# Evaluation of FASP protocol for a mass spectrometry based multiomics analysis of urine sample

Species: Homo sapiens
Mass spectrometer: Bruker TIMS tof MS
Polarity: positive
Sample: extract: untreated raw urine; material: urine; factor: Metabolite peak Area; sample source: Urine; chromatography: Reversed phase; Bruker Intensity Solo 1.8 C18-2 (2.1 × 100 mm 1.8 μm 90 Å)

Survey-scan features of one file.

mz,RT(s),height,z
85.064,129,1.9e3,-
277.097,129,1.9e3,-
213.084,129,1.9e3,-
215.099,129,1.8e3,-
535.180,129,1.7e3,-
258.104,129,7.7e3,1
351.026,129,5.5e3,-
369.036,129,3.5e3,-
275.130,129,2.7e3,-
273.104,129,2.7e3,-
88.038,129,2.1e3,-
392.124,129,1.9e3,-
82.064,129,1.9e3,-
190.116,130,9.5e3,1
144.111,130,3.5e3,-
257.109,130,3.1e3,-
256.027,130,2.8e3,-
58.064,130,2.6e3,-
327.125,130,5.5e3,1
154.084,130,4.1e3,-
320.092,130,2.7e3,-
219.094,130,2.2e3,-
431.177,130,2.1e3,2
245.109,131,4.5e3,-
391.104,131,2.7e3,-
226.066,131,2.6e3,-
308.122,131,1.9e3,1
364.112,131,3.9e3,-
247.161,131,2.4e3,-
370.068,131,2.2e3,-
160.059,131,2.0e3,-
211.116,131,2.0e3,-
184.094,131,1.9e3,-
173.053,132,1.8e3,-
68.996,133,9.7e3,-
283.136,133,8.9e3,1
227.100,133,3.2e3,-
182.078,133,5.6e3,-
248.145,134,8.1e3,1
160.131,134,7.7e3,1
877.133,134,3.3e3,1
529.083,134,3.1e3,-
233.146,134,1.9e3,-
44.049,134,1.8e3,-
865.134,134,5.1e3,1
402.082,134,4.7e3,1
186.073,134,4.3e3,-
204.083,134,3.9e3,1
152.007,134,3.3e3,-
308.017,134,1.9e3,-
228.095,135,5.9e3,1
193.031,135,5.8e3,1
141.038,135,3.5e3,-
129.016,135,3.2e3,-
697.109,135,3.1e3,1
961.146,135,3.1e3,2
1045.159,135,2.6e3,2
1225.185,135,2.4e3,1
256.089,135,2.4e3,-
673.111,136,4.4e3,1
877.634,136,2.2e3,2
1149.685,136,1.8e3,2
1057.159,136,8.3e3,1
175.021,136,7.0e3,-
69.007,136,4.9e3,-
53.013,136,4.5e3,-
505.085,136,4.2e3,1
43.017,136,2.9e3,-
157.011,136,1.7e3,-
889.133,137,8.7e3,1
230.110,137,3.7e3,-
114.053,137,2.7e3,-
139.000,137,2.4e3,-
46.064,137,2.3e3,-
86.095,137,1.8e3,-
149.043,137,3.5e3,-
721.107,137,3.4e3,-
322.072,138,2.5e3,1
246.130,138,2.2e3,-
378.083,138,5.2e3,-
259.161,138,3.3e3,-
305.070,138,2.1e3,-
147.026,138,2.1e3,-
407.036,139,5.1e3,-
411.145,139,2.8e3,-
1074.185,139,2.1e3,1
84.043,140,4.2e3,-
175.069,140,2.0e3,-
426.057,140,4.8e3,-
238.068,140,1.8e3,-
420.191,141,5.9e3,1
329.068,141,5.9e3,1
162.074,141,2.1e3,-
408.045,141,1.8e3,-
121.038,141,4.1e3,1
245.073,141,3.9e3,1
196.069,142,6.5e3,1
134.043,142,4.5e3,-
213.120,143,2.9e3,-
273.080,143,2.7e3,-
204.029,143,1.7e3,-
291.078,143,3.4e3,-
438.973,143,2.7e3,-
615.026,143,2.1e3,1
240.131,144,2.7e3,-
393.977,144,4.7e3,-
423.002,144,2.1e3,-
409.014,144,2.1e3,1
437.966,145,6.1e3,-
214.079,145,4.1e3,1
313.059,145,3.0e3,1
360.135,146,9.4e3,1
245.092,146,4.9e3,-
204.131,146,4.5e3,-
227.135,148,3.7e3,-
241.126,148,1.8e3,-
318.125,150,3.1e3,-
345.135,150,2.3e3,-
273.140,150,1.9e3,-
116.069,151,2.8e3,-
186.019,151,3.4e3,-
223.017,152,6.4e3,-
147.074,152,2.9e3,-
196.094,153,2.3e3,-
288.067,153,2.2e3,-
84.080,153,1.8e3,-
250.034,154,6.8e3,-
230.183,154,6.1e3,-
302.093,154,2.4e3,1
248.146,155,3.0e3,1
148.059,156,2.0e3,-
344.086,156,1.9e3,-
170.054,157,3.2e3,1
195.023,157,2.7e3,1
158.126,157,2.7e3,-
160.106,158,2.6e3,1
184.105,159,2.7e3,-
317.075,160,3.1e3,-
182.126,161,2.0e3,-
230.110,161,4.5e3,-
112.037,161,2.1e3,-
471.097,164,3.3e3,-
218.110,164,9.4e3,1
220.125,164,3.3e3,-
302.081,164,2.2e3,-
203.119,165,3.5e3,-
159.074,166,3.4e3,-
470.102,166,5.5e3,-
201.084,167,6.0e3,1
114.053,167,1.9e3,-
240.092,168,3.2e3,-
259.100,170,3.6e3,1
370.166,170,2.5e3,-
127.059,170,2.0e3,-
86.095,173,1.9e3,-
342.143,174,5.2e3,1
159.147,175,4.0e3,-
300.103,175,3.5e3,1
463.161,176,4.6e3,-
199.079,177,7.1e3,-
211.141,177,2.2e3,-
153.038,177,4.0e3,-
71.059,177,3.5e3,-
208.059,177,2.2e3,-
170.090,179,2.4e3,-
156.062,180,3.4e3,-
380.151,180,2.7e3,1
173.053,180,2.4e3,-
231.157,181,2.8e3,-
221.061,182,2.5e3,-
361.203,182,2.3e3,-
132.100,183,4.4e3,-
543.098,183,2.4e3,1
91.053,184,3.2e3,1
147.041,184,2.0e3,-
249.050,184,5.0e3,1
123.042,185,3.2e3,-
53.038,185,2.3e3,-
205.134,185,1.8e3,-
203.045,185,2.8e3,-
119.047,185,2.4e3,-
165.052,186,8.2e3,-
261.140,186,2.7e3,-
242.062,187,2.9e3,-
136.073,187,6.8e3,-
116.068,189,2.8e3,-
220.116,189,2.7e3,-
426.057,189,2.5e3,-
376.123,191,2.9e3,1
387.182,192,5.5e3,-
408.047,193,3.4e3,1
197.003,193,2.9e3,-
503.143,194,2.3e3,-
61.039,195,5.4e3,-
270.104,195,3.6e3,-
241.108,195,2.5e3,-
271.136,198,9.3e3,-
196.080,198,3.6e3,-
222.095,198,1.9e3,-
257.109,203,4.7e3,-
154.070,203,1.8e3,-
294.096,204,3.6e3,1
305.065,204,2.6e3,-
245.157,207,6.2e3,1
339.098,207,1.8e3,-
665.118,209,1.8e3,1
365.168,209,5.9e3,-
323.075,209,4.3e3,-
258.057,210,8.6e3,1
305.093,210,3.0e3,1
240.046,210,2.8e3,-
325.070,210,2.6e3,-
209.064,210,1.9e3,-
275.119,210,5.3e3,-
46.064,210,2.2e3,-
327.075,211,2.2e3,1
166.070,211,2.5e3,-
181.069,213,5.5e3,-
168.110,213,5.4e3,1
148.058,213,3.2e3,-
182.064,214,9.6e3,1
227.074,214,9.5e3,-
185.064,214,9.4e3,-
167.053,214,2.3e3,-
359.103,215,3.7e3,-
114.064,215,2.0e3,-
157.069,215,5.4e3,-
342.077,215,3.0e3,1
166.047,216,5.6e3,-
261.094,216,2.6e3,1
364.058,217,6.1e3,-
148.037,217,6.0e3,-
359.158,217,5.4e3,-
301.081,219,2.1e3,-
182.126,219,7.0e3,1
330.113,221,4.2e3,-
238.151,223,6.6e3,1
241.078,223,2.0e3,-
303.064,224,4.0e3,-
242.154,226,8.0e3,-
499.109,226,6.2e3,-
259.088,226,5.7e3,-
164.071,226,4.2e3,1
60.080,226,2.2e3,-
145.047,227,7.2e3,1
236.111,227,2.9e3,-
238.090,227,2.2e3,1
219.138,228,3.7e3,-
343.058,228,4.2e3,-
378.133,229,4.0e3,1
383.089,229,2.8e3,-
385.123,229,5.1e3,1
321.077,229,4.4e3,-
374.125,230,3.6e3,1
159.063,230,2.2e3,-
85.027,230,2.4e3,-
112.049,231,6.0e3,-
515.202,232,4.8e3,1
167.068,233,3.1e3,-
233.110,237,5.7e3,1
187.105,237,3.0e3,-
226.151,238,2.7e3,-
215.099,238,2.4e3,-
289.145,239,2.4e3,-
196.094,247,2.6e3,1
412.117,249,2.3e3,1
420.118,249,6.0e3,-
527.560,249,3.0e3,3
221.061,250,2.4e3,-
267.130,251,7.6e3,-
287.083,253,3.4e3,1
442.100,254,2.9e3,-
165.052,260,2.6e3,1
245.007,260,2.1e3,-
182.078,262,9.8e3,-
284.015,262,6.4e3,1
443.105,262,4.4e3,-
185.089,262,3.5e3,1
523.060,263,8.2e3,1
136.073,263,4.7e3,1
380.150,263,1.9e3,-
484.215,264,2.6e3,3
204.061,264,2.5e3,-
171.085,264,8.8e3,-
130.063,264,5.1e3,-
222.092,264,2.6e3,-
175.084,265,8.6e3,1
157.073,265,4.3e3,-
218.045,266,3.7e3,-
158.057,266,3.3e3,1
489.886,266,2.8e3,3
50.014,266,1.9e3,-
217.067,266,1.8e3,-
201.018,266,3.1e3,-
204.082,266,3.0e3,1
132.042,267,2.0e3,-
121.062,267,1.8e3,-
492.193,268,2.7e3,1
342.113,268,2.5e3,-
230.110,268,2.3e3,1
217.013,269,2.6e3,-
137.058,269,1.9e3,-
245.073,269,1.8e3,-
371.175,269,1.8e3,-
160.094,270,2.3e3,-
402.174,270,1.9e3,-
508.893,270,4.0e3,3
234.039,270,3.4e3,-
284.094,270,2.9e3,-
142.084,270,2.3e3,-
762.836,270,1.9e3,-
342.142,270,1.9e3,1
344.128,270,1.8e3,1
195.073,271,4.9e3,1
238.151,271,1.9e3,-
535.216,272,6.1e3,2
283.135,272,2.8e3,-
205.050,272,9.0e3,1
270.152,272,4.4e3,-
85.027,272,3.8e3,-
127.037,272,2.4e3,-
86.059,272,2.3e3,-
182.126,272,2.3e3,1
57.032,272,2.2e3,-
169.058,272,2.0e3,-
218.078,273,5.1e3,-
628.599,273,5.0e3,3
471.701,273,4.9e3,2
260.055,273,4.7e3,-
471.952,273,4.3e3,-
168.061,273,4.1e3,-
265.081,273,3.1e3,-
369.036,273,1.8e3,-
212.099,273,8.1e3,-
347.150,273,4.7e3,1
248.099,273,2.5e3,-
229.170,274,4.1e3,-
607.596,274,3.8e3,3
352.157,274,2.3e3,-
351.660,275,2.3e3,-
210.073,275,2.1e3,-
316.091,276,5.7e3,-
295.118,276,3.4e3,-
250.070,276,3.7e3,1
386.106,276,2.8e3,1
274.088,276,2.3e3,-
217.151,276,1.9e3,-
546.575,277,8.9e3,3
203.045,277,3.6e3,-
265.125,277,2.4e3,-
316.175,277,2.0e3,-
136.037,277,1.8e3,-
438.101,277,7.2e3,-
567.754,277,4.3e3,2
332.140,277,3.3e3,1
302.130,277,3.1e3,-
292.098,277,3.1e3,-
116.069,277,2.6e3,-
819.359,277,2.3e3,2
139.048,278,5.7e3,1
214.141,278,3.5e3,-
567.504,278,2.9e3,2
490.890,278,2.0e3,3
273.087,278,2.8e3,-
148.058,278,2.2e3,-
255.141,278,1.9e3,-
445.084,279,3.8e3,1
334.083,279,2.6e3,-
448.149,280,3.9e3,1
580.254,280,2.8e3,3
320.140,280,2.4e3,-
435.202,280,2.3e3,2
300.071,280,4.9e3,1
230.110,280,3.4e3,1
542.240,280,3.3e3,3
60.080,281,3.3e3,-
167.054,281,1.8e3,-
322.139,281,1.8e3,-
249.050,281,5.2e3,-
67.041,281,2.4e3,-
812.855,281,2.1e3,2
696.307,281,2.0e3,3
227.052,282,6.2e3,1
209.041,282,6.0e3,1
53.038,282,4.0e3,-
110.058,282,2.7e3,-
150.089,282,2.4e3,-
522.482,282,2.1e3,2
192.030,282,1.9e3,-
319.109,282,1.9e3,-
294.177,282,1.8e3,-
242.042,282,5.9e3,-
240.032,282,5.6e3,1
80.048,282,3.7e3,-
332.086,282,3.3e3,-
51.022,282,2.2e3,-
180.099,282,1.9e3,-
439.104,282,1.8e3,-
308.148,283,4.4e3,1
157.095,283,4.1e3,-
